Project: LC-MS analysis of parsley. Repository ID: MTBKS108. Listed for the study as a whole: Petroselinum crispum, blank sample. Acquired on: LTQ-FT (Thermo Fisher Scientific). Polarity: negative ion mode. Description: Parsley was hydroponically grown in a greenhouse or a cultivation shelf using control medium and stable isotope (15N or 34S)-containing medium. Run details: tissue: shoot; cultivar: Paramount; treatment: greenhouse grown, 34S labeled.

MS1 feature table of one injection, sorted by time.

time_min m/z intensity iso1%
11.30 1306.418 2.8e4 -
11.30 887.611 2.6e4 -
11.30 1140.496 2.6e4 -
11.30 751.681 2.6e4 -
11.30 835.643 2.5e4 59
11.30 1095.514 2.5e4 59
11.30 926.592 2.4e4 -
11.30 750.682 2.3e4 -
11.30 667.720 2.2e4 -
11.30 1004.567 2.2e4 -
11.30 1038.558 2.1e4 -
11.30 961.585 2.0e4 -
11.30 465.809 2.0e4 -
11.30 802.151 1.9e4 -
11.30 844.132 1.9e4 51
11.30 1120.521 1.8e4 -
11.30 468.802 1.8e4 -
11.30 920.605 1.8e4 -
11.30 1264.440 1.7e4 -
11.34 581.583 3.8e4 -
11.34 480.441 2.3e4 -
11.38 516.777 1.0e5 -
11.38 890.577 1.0e5 -
11.38 892.576 7.9e4 -
11.38 1060.499 6.5e4 -
11.38 1058.500 6.4e4 -
11.38 602.736 6.0e4 -
11.38 348.854 5.8e4 -
11.38 638.694 5.2e4 -
11.38 1144.460 4.5e4 -
11.38 518.775 4.2e4 -
11.38 762.652 3.7e4 -
11.38 650.001 3.5e4 -
11.38 930.572 3.1e4 -
11.38 846.612 2.9e4 -
11.38 761.653 2.8e4 -
11.38 1180.417 2.8e4 -
11.38 736.660 2.8e4 -
11.38 1014.535 2.8e4 72
11.38 1381.200 2.5e4 -
11.38 470.771 2.4e4 -
11.38 1062.499 2.3e4 -
11.38 874.603 2.3e4 -
11.38 719.673 2.3e4 -
11.38 1104.977 2.2e4 -
11.38 849.992 2.0e4 -
11.38 810.613 1.8e4 -
11.42 974.538 9.5e4 -
11.42 432.815 7.1e4 -
11.42 976.537 6.9e4 -
11.42 686.697 5.9e4 -
11.42 1182.416 3.8e4 -
11.42 554.733 3.6e4 -
11.42 1142.460 3.5e4 -
11.42 386.810 2.9e4 -
11.42 736.672 2.8e4 -
11.42 264.893 2.8e4 -
11.42 805.631 2.5e4 37
11.42 434.814 2.1e4 -
11.42 768.659 1.9e4 -
11.42 1184.416 1.9e4 -
11.45 298.881 5.9e4 -
11.45 212.921 5.1e4 -
11.45 720.684 4.5e4 -
11.45 526.196 3.4e4 -
11.45 690.622 2.6e4 -
11.45 690.612 2.1e4 -
11.45 552.494 1.7e4 -
11.49 212.921 5.9e4 -
11.49 636.724 3.7e4 -
11.49 581.567 3.4e4 -
11.49 552.763 3.0e4 -
11.49 526.183 2.9e4 -
11.49 649.985 2.9e4 -
11.49 480.427 1.9e4 -
11.49 965.558 1.9e4 -
11.49 736.643 1.7e4 -
11.53 454.776 9.7e4 -
11.53 624.696 9.5e4 -
11.53 540.735 9.0e4 -
11.53 370.815 8.3e4 -
11.53 960.541 7.3e4 -
11.53 958.544 6.5e4 -
11.53 456.774 5.7e4 -
11.53 698.628 5.7e4 -
11.53 286.854 5.2e4 -
11.53 1044.502 5.1e4 -
11.53 866.552 4.5e4 -
11.53 878.578 4.5e4 -
11.53 950.512 4.4e4 -
11.53 1042.505 4.4e4 -
11.53 526.209 4.3e4 -
11.53 581.598 4.1e4 -
11.53 650.018 3.8e4 -
11.53 794.617 3.7e4 -
11.53 626.694 3.6e4 -
11.53 962.539 3.3e4 -
11.53 710.655 3.1e4 -
11.53 613.908 3.0e4 -
11.53 372.812 2.8e4 -
